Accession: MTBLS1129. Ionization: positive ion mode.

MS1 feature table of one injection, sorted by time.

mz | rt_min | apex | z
423.441 | 2.69 | 4.8e3 | -
421.445 | 2.69 | 4.7e3 | -
581.560 | 2.69 | 4.6e3 | -
215.125 | 2.69 | 1.2e4 | -
550.938 | 2.69 | 1.1e4 | 3
446.237 | 2.69 | 1.1e4 | 2
486.269 | 2.69 | 6.3e3 | -
468.757 | 2.69 | 5.5e3 | -
512.608 | 2.69 | 4.3e3 | 3
552.272 | 2.70 | 1.0e4 | 2
328.161 | 2.70 | 7.7e3 | -
575.296 | 2.70 | 7.1e3 | 3
615.344 | 2.70 | 6.0e3 | -
571.251 | 2.70 | 4.8e3 | -
462.573 | 2.70 | 4.4e3 | -
758.771 | 2.70 | 2.7e4 | 1
759.176 | 2.70 | 2.4e4 | -
777.883 | 2.70 | 1.7e4 | 2
560.260 | 2.70 | 1.5e4 | 2
759.380 | 2.70 | 1.5e4 | -
948.461 | 2.70 | 1.4e4 | -
948.214 | 2.70 | 1.4e4 | 2
758.569 | 2.70 | 1.3e4 | -
777.633 | 2.70 | 1.1e4 | 2
766.557 | 2.70 | 7.1e3 | -
759.582 | 2.70 | 6.6e3 | -
328.653 | 2.70 | 6.4e3 | 2
541.525 | 2.70 | 5.8e3 | -
947.958 | 2.70 | 5.4e3 | -
330.201 | 2.70 | 5.0e3 | -
368.516 | 2.70 | 4.1e3 | 3
327.150 | 2.70 | 4.0e3 | -
758.973 | 2.71 | 3.0e4 | -
373.841 | 2.71 | 2.4e4 | 3
437.867 | 2.71 | 1.4e4 | 3
147.091 | 2.71 | 1.3e4 | 1
549.749 | 2.71 | 7.6e3 | 2
607.841 | 2.71 | 4.7e3 | -
328.900 | 2.71 | 4.6e3 | -
465.921 | 2.72 | 1.5e4 | 3
698.377 | 2.72 | 1.3e4 | 2
632.827 | 2.72 | 6.4e3 | 2
478.905 | 2.72 | 5.5e3 | 3
290.941 | 2.72 | 4.9e3 | -
379.486 | 2.72 | 4.3e3 | 3
573.309 | 2.72 | 3.0e4 | 2
511.760 | 2.72 | 1.9e4 | -
511.508 | 2.72 | 1.6e4 | 2
681.672 | 2.72 | 9.4e3 | 3
466.596 | 2.72 | 4.7e3 | -
520.994 | 2.72 | 4.2e3 | 2
521.241 | 2.72 | 4.1e3 | -
524.607 | 2.73 | 1.1e4 | 3
364.184 | 2.73 | 7.9e3 | -
578.799 | 2.73 | 7.9e3 | -
622.801 | 2.73 | 2.1e4 | 2
491.930 | 2.73 | 1.4e4 | 3
395.539 | 2.73 | 6.8e3 | -
585.266 | 2.73 | 6.4e3 | -
737.392 | 2.73 | 6.1e3 | 2
428.191 | 2.73 | 6.1e3 | -
591.809 | 2.74 | 1.3e4 | 2
701.335 | 2.74 | 6.7e3 | 2
407.525 | 2.74 | 6.7e3 | -
478.236 | 2.74 | 5.9e3 | -
413.884 | 2.74 | 5.4e3 | 3
426.963 | 2.74 | 4.2e3 | -
670.843 | 2.74 | 3.1e4 | 2
448.236 | 2.74 | 2.3e4 | -
460.215 | 2.74 | 2.0e4 | 3
556.297 | 2.74 | 2.0e4 | 3
400.583 | 2.74 | 1.2e4 | 3
362.151 | 2.74 | 1.1e4 | 1
874.410 | 2.74 | 9.2e3 | -
345.413 | 2.74 | 7.5e3 | -
689.817 | 2.74 | 5.6e3 | 2
345.664 | 2.74 | 5.5e3 | -
569.810 | 2.74 | 5.4e3 | -
503.384 | 2.74 | 5.1e3 | 1
215.092 | 2.74 | 5.0e3 | -
472.865 | 2.74 | 4.9e3 | -
456.686 | 2.75 | 1.2e4 | 2
539.282 | 2.75 | 6.7e3 | -
431.031 | 2.75 | 5.9e3 | -
718.045 | 2.75 | 5.6e3 | -
257.975 | 2.75 | 5.3e3 | -
371.131 | 2.75 | 4.3e3 | -
431.431 | 2.75 | 4.2e3 | -
538.533 | 2.75 | 1.9e4 | 1
365.865 | 2.75 | 1.4e4 | 3
548.286 | 2.75 | 1.2e4 | 2
263.138 | 2.75 | 1.1e4 | -
415.252 | 2.75 | 1.1e4 | -
300.199 | 2.75 | 5.9e3 | -
418.556 | 2.76 | 2.0e4 | 3
514.807 | 2.76 | 1.4e4 | 2
599.388 | 2.76 | 1.2e4 | -
627.325 | 2.76 | 1.1e4 | 2
441.268 | 2.76 | 6.9e3 | -
360.235 | 2.76 | 6.7e3 | -
566.832 | 2.76 | 4.2e3 | -
431.541 | 2.76 | 4.2e3 | -
525.865 | 2.76 | 1.6e4 | -
526.069 | 2.76 | 1.3e4 | -
525.667 | 2.76 | 1.1e4 | -
657.081 | 2.76 | 9.8e3 | 2
343.129 | 2.76 | 9.1e3 | -
657.332 | 2.76 | 8.6e3 | -
450.657 | 2.76 | 6.4e3 | 2
526.474 | 2.76 | 4.0e3 | -
425.713 | 2.77 | 1.1e4 | 2
536.790 | 2.77 | 9.4e3 | -
793.442 | 2.77 | 8.8e3 | 1
239.966 | 2.77 | 7.5e3 | -
236.999 | 2.77 | 5.4e3 | -
508.273 | 2.77 | 5.1e3 | -
413.682 | 2.77 | 4.6e3 | -
356.686 | 2.78 | 1.5e4 | 2
680.359 | 2.78 | 6.6e3 | -
536.540 | 2.78 | 6.3e3 | -
582.526 | 2.78 | 6.1e3 | -
456.234 | 2.78 | 4.0e3 | -
663.882 | 2.78 | 1.1e4 | 1
416.195 | 2.78 | 1.0e4 | -
544.632 | 2.78 | 8.7e3 | 3
664.392 | 2.78 | 7.7e3 | -
106.086 | 2.78 | 6.3e3 | -
218.974 | 2.78 | 4.8e3 | -
545.290 | 2.78 | 4.1e3 | -
442.925 | 2.79 | 2.5e4 | 3
657.832 | 2.79 | 8.7e3 | -
590.290 | 2.79 | 7.2e3 | 3
455.577 | 2.79 | 5.0e3 | 3
375.223 | 2.79 | 4.8e3 | -
706.395 | 2.79 | 9.5e3 | -
372.676 | 2.79 | 8.6e3 | 2
597.308 | 2.79 | 5.6e3 | -
658.344 | 2.79 | 5.6e3 | 1
487.270 | 2.79 | 4.5e3 | -
443.604 | 2.80 | 8.0e3 | -
520.254 | 2.80 | 6.2e3 | -
501.284 | 2.80 | 2.9e4 | 2
272.936 | 2.80 | 7.9e3 | -
250.605 | 2.80 | 7.4e3 | -
347.175 | 2.80 | 7.2e3 | -
316.054 | 2.80 | 4.2e3 | -
447.933 | 2.80 | 4.1e3 | 3
147.038 | 2.80 | 4.0e3 | -
462.254 | 2.81 | 2.3e4 | 1
530.754 | 2.81 | 1.5e4 | 2
501.783 | 2.81 | 1.1e4 | -
292.086 | 2.81 | 7.4e3 | -
330.039 | 2.81 | 5.4e3 | -
434.233 | 2.81 | 1.5e4 | -
680.332 | 2.81 | 1.0e4 | 1
774.397 | 2.81 | 8.6e3 | -
429.481 | 2.81 | 7.7e3 | 2
232.927 | 2.81 | 6.8e3 | -
433.984 | 2.82 | 1.9e4 | 2
371.159 | 2.82 | 1.2e4 | -
406.678 | 2.82 | 1.0e4 | 1
703.358 | 2.82 | 9.3e3 | 1
772.419 | 2.82 | 9.3e3 | 1
469.257 | 2.82 | 7.8e3 | 2
405.685 | 2.82 | 6.9e3 | 2
590.954 | 2.82 | 6.5e3 | 3
218.151 | 2.82 | 6.5e3 | -
771.422 | 2.82 | 6.3e3 | -
118.122 | 2.82 | 6.3e3 | -
620.786 | 2.82 | 5.9e3 | -
443.720 | 2.82 | 5.9e3 | -
866.948 | 2.82 | 4.9e3 | 2
398.702 | 2.82 | 4.9e3 | -
371.655 | 2.82 | 4.0e3 | -
429.728 | 2.82 | 7.9e3 | -
521.782 | 2.82 | 5.7e3 | -
270.794 | 2.82 | 4.6e3 | -
576.624 | 2.83 | 7.0e3 | 3
239.969 | 2.83 | 6.9e3 | -
305.220 | 2.83 | 6.4e3 | -
670.321 | 2.83 | 5.4e3 | 2
552.961 | 2.83 | 4.8e3 | -
705.427 | 2.83 | 4.7e3 | -
766.881 | 2.83 | 4.6e3 | 2
686.342 | 2.83 | 4.4e3 | -
492.938 | 2.83 | 4.2e3 | 3
476.305 | 2.84 | 3.0e4 | 1
747.910 | 2.84 | 2.5e4 | 2
481.260 | 2.84 | 2.2e4 | -
511.593 | 2.84 | 1.6e4 | 3
682.363 | 2.84 | 1.1e4 | 2
383.948 | 2.84 | 8.5e3 | 2
585.811 | 2.84 | 8.0e3 | 2
384.200 | 2.84 | 6.9e3 | -
459.276 | 2.84 | 5.3e3 | -
646.845 | 2.84 | 4.8e3 | 2
471.940 | 2.84 | 4.3e3 | 3
690.358 | 2.84 | 4.0e3 | 2
451.743 | 2.84 | 6.6e3 | -
215.048 | 2.84 | 6.3e3 | -
459.991 | 2.84 | 6.2e3 | -
431.997 | 2.85 | 2.7e4 | 1
597.989 | 2.85 | 1.5e4 | 1
308.480 | 2.85 | 1.1e4 | 2
299.493 | 2.85 | 8.9e3 | 2
601.988 | 2.85 | 6.1e3 | -
388.007 | 2.85 | 6.0e3 | -
459.995 | 2.85 | 5.7e3 | -
513.608 | 2.85 | 5.4e3 | 3
602.315 | 2.85 | 5.3e3 | 3
335.459 | 2.85 | 4.9e3 | -
376.561 | 2.85 | 4.4e3 | -
451.993 | 2.85 | 4.2e3 | -
218.148 | 2.86 | 5.2e3 | -
554.266 | 2.86 | 1.2e4 | 3
645.333 | 2.86 | 7.7e3 | 2
430.559 | 2.86 | 6.2e3 | 3
346.449 | 2.86 | 4.5e3 | -
541.755 | 2.86 | 4.4e3 | 2
500.192 | 2.87 | 2.4e4 | 2
481.221 | 2.87 | 2.0e4 | 2
961.416 | 2.87 | 1.9e4 | 1
333.799 | 2.87 | 1.6e4 | 3
629.846 | 2.87 | 1.3e4 | 1
454.243 | 2.87 | 8.0e3 | 3
492.206 | 2.87 | 7.1e3 | -
519.167 | 2.87 | 4.9e3 | -
450.657 | 2.87 | 4.7e3 | 2
482.228 | 2.87 | 4.5e3 | -
501.602 | 2.87 | 4.3e3 | -
565.310 | 2.87 | 4.2e3 | -
626.332 | 2.87 | 2.0e4 | -
804.365 | 2.87 | 1.7e4 | 2
470.253 | 2.87 | 1.6e4 | -
322.354 | 2.87 | 1.4e4 | -
398.693 | 2.87 | 1.3e4 | 2
531.256 | 2.87 | 1.1e4 | 3
796.384 | 2.87 | 1.1e4 | 2
403.439 | 2.87 | 1.0e4 | -
796.876 | 2.87 | 9.9e3 | 2
412.425 | 2.87 | 9.4e3 | -
442.560 | 2.87 | 9.4e3 | 3
663.331 | 2.87 | 7.8e3 | 2
479.240 | 2.87 | 7.6e3 | -
777.862 | 2.87 | 7.3e3 | 2
478.991 | 2.87 | 6.9e3 | 2
416.225 | 2.87 | 6.1e3 | -
638.312 | 2.87 | 5.4e3 | 3
406.682 | 2.87 | 5.3e3 | -
594.808 | 2.87 | 5.2e3 | -
388.946 | 2.87 | 4.2e3 | -
322.553 | 2.88 | 1.3e4 | -
549.564 | 2.88 | 1.2e4 | 3
360.189 | 2.88 | 1.0e4 | -
823.342 | 2.88 | 6.8e3 | 2
539.776 | 2.88 | 6.7e3 | 2
815.347 | 2.88 | 6.2e3 | 2
412.680 | 2.88 | 5.7e3 | -
543.903 | 2.88 | 5.6e3 | 3
394.454 | 2.88 | 5.3e3 | -
487.560 | 2.88 | 4.9e3 | -
491.749 | 2.88 | 4.7e3 | -
541.901 | 2.88 | 4.2e3 | -
394.203 | 2.89 | 1.8e4 | -
398.947 | 2.89 | 9.7e3 | -
499.598 | 2.89 | 5.1e3 | -
575.275 | 2.89 | 4.3e3 | 3
562.627 | 2.89 | 2.8e4 | 3
431.711 | 2.89 | 5.1e3 | -
502.266 | 2.89 | 4.1e3 | 2
577.552 | 2.89 | 4.0e3 | -
407.708 | 2.90 | 7.1e3 | -
513.597 | 2.90 | 6.1e3 | -
712.380 | 2.90 | 5.8e3 | 2
553.326 | 2.91 | 1.8e4 | 2
290.941 | 2.91 | 4.9e3 | -
520.330 | 2.91 | 2.3e4 | -
525.284 | 2.91 | 1.5e4 | -
423.258 | 2.91 | 1.1e4 | 2
583.543 | 2.91 | 5.6e3 | 2
494.274 | 2.92 | 9.6e3 | 2
329.856 | 2.92 | 7.8e3 | -
750.870 | 2.92 | 6.9e3 | 2
218.148 | 2.92 | 5.8e3 | -
572.812 | 2.92 | 1.9e4 | 2
477.921 | 2.92 | 1.6e4 | 3
583.802 | 2.92 | 1.3e4 | 2
331.649 | 2.92 | 9.9e3 | -
471.258 | 2.93 | 2.7e4 | -
471.010 | 2.93 | 2.5e4 | 2
873.463 | 2.93 | 1.9e4 | 1
437.238 | 2.93 | 1.5e4 | 2
627.674 | 2.93 | 1.2e4 | 3
304.479 | 2.93 | 1.1e4 | 3
394.861 | 2.93 | 1.0e4 | 3
456.714 | 2.93 | 8.4e3 | 2
591.787 | 2.93 | 8.0e3 | 2
471.762 | 2.93 | 5.8e3 | -
236.999 | 2.93 | 5.4e3 | -
716.366 | 2.93 | 5.1e3 | 1
643.552 | 2.93 | 5.0e3 | -
480.746 | 2.93 | 4.7e3 | -
661.315 | 2.93 | 4.4e3 | 2
406.681 | 2.93 | 4.4e3 | -
804.186 | 2.93 | 4.3e3 | 2
716.878 | 2.93 | 4.1e3 | 2
804.433 | 2.93 | 4.0e3 | -
564.318 | 2.93 | 3.1e4 | 2
244.197 | 2.93 | 2.4e4 | -
541.283 | 2.93 | 1.0e4 | -
244.702 | 2.93 | 8.0e3 | -
389.198 | 2.93 | 5.3e3 | 3
532.622 | 2.94 | 2.2e4 | 3
471.263 | 2.94 | 2.1e4 | -
239.966 | 2.94 | 7.7e3 | -
541.795 | 2.94 | 7.3e3 | -
605.345 | 2.94 | 6.7e3 | -
322.151 | 2.94 | 4.2e3 | -
272.933 | 2.94 | 9.0e3 | -
396.955 | 2.94 | 6.0e3 | -
528.786 | 2.94 | 6.0e3 | 2
599.841 | 2.95 | 2.8e4 | 2
400.574 | 2.95 | 7.3e3 | -
610.839 | 2.95 | 6.5e3 | 2
578.287 | 2.95 | 5.8e3 | 3
514.804 | 2.95 | 4.7e3 | 2
346.151 | 2.95 | 4.5e3 | -
671.814 | 2.95 | 1.3e4 | 2
433.969 | 2.95 | 1.3e4 | 2
434.221 | 2.95 | 1.2e4 | -
563.281 | 2.95 | 9.6e3 | 2
412.880 | 2.95 | 7.9e3 | 3
460.862 | 2.95 | 7.2e3 | -
345.898 | 2.95 | 6.0e3 | -
516.738 | 2.96 | 7.1e3 | -
535.711 | 2.96 | 7.1e3 | 2
358.270 | 2.96 | 7.0e3 | -
529.815 | 2.96 | 1.7e4 | -
487.352 | 2.96 | 1.1e4 | 1
358.274 | 2.96 | 9.5e3 | -
160.043 | 2.96 | 8.3e3 | -
244.683 | 2.96 | 7.3e3 | -
265.500 | 2.96 | 5.0e3 | -
571.322 | 2.97 | 1.2e4 | 3
235.175 | 2.97 | 1.1e4 | -
365.114 | 2.97 | 1.0e4 | -
333.088 | 2.97 | 4.6e3 | -
206.081 | 2.97 | 4.5e3 | -
564.357 | 2.97 | 1.8e4 | -
569.310 | 2.97 | 9.7e3 | -
606.853 | 2.97 | 5.1e3 | -
381.846 | 2.98 | 1.2e4 | -
648.333 | 2.98 | 8.8e3 | 2
498.018 | 2.98 | 6.6e3 | -
497.771 | 2.98 | 5.9e3 | 2
705.846 | 2.98 | 5.7e3 | 2
884.511 | 2.98 | 4.3e3 | -
459.982 | 2.99 | 2.2e4 | -
468.717 | 2.99 | 1.3e4 | 2
468.966 | 2.99 | 1.3e4 | -
624.950 | 2.99 | 8.4e3 | -
405.859 | 2.99 | 5.7e3 | -
917.449 | 2.99 | 5.6e3 | 2
625.288 | 2.99 | 4.5e3 | -
655.363 | 3.00 | 2.0e4 | -
436.752 | 3.00 | 1.8e4 | 1
523.930 | 3.00 | 5.5e3 | -
440.739 | 3.00 | 4.6e3 | -
666.349 | 3.00 | 4.6e3 | -
673.838 | 3.00 | 4.5e3 | -
508.789 | 3.00 | 4.1e3 | -
436.915 | 3.00 | 3.1e4 | -
654.866 | 3.00 | 3.0e4 | 2
664.665 | 3.00 | 1.4e4 | 3
134.096 | 3.00 | 1.3e4 | 1
219.150 | 3.00 | 1.2e4 | -
449.565 | 3.00 | 1.1e4 | 3
241.130 | 3.00 | 9.4e3 | -
437.583 | 3.00 | 7.6e3 | -
312.051 | 3.00 | 5.8e3 | -
438.236 | 3.00 | 5.2e3 | 2
431.242 | 3.00 | 4.6e3 | -
524.785 | 3.01 | 9.6e3 | 2
577.306 | 3.01 | 7.2e3 | -
432.223 | 3.01 | 4.4e3 | -
333.827 | 3.01 | 4.1e3 | -
316.051 | 3.02 | 2.0e4 | -
198.940 | 3.02 | 2.0e4 | -
188.919 | 3.02 | 1.5e4 | -
280.093 | 3.02 | 9.4e3 | -
120.079 | 3.02 | 9.0e3 | -
259.989 | 3.02 | 7.8e3 | -
393.205 | 3.02 | 7.7e3 | -
77.037 | 3.02 | 5.0e3 | -
765.380 | 3.02 | 1.2e4 | -
373.845 | 3.02 | 1.0e4 | 3
290.945 | 3.02 | 5.6e3 | -
126.991 | 3.02 | 5.2e3 | -
579.245 | 3.03 | 6.6e3 | -
613.333 | 3.03 | 5.4e3 | -
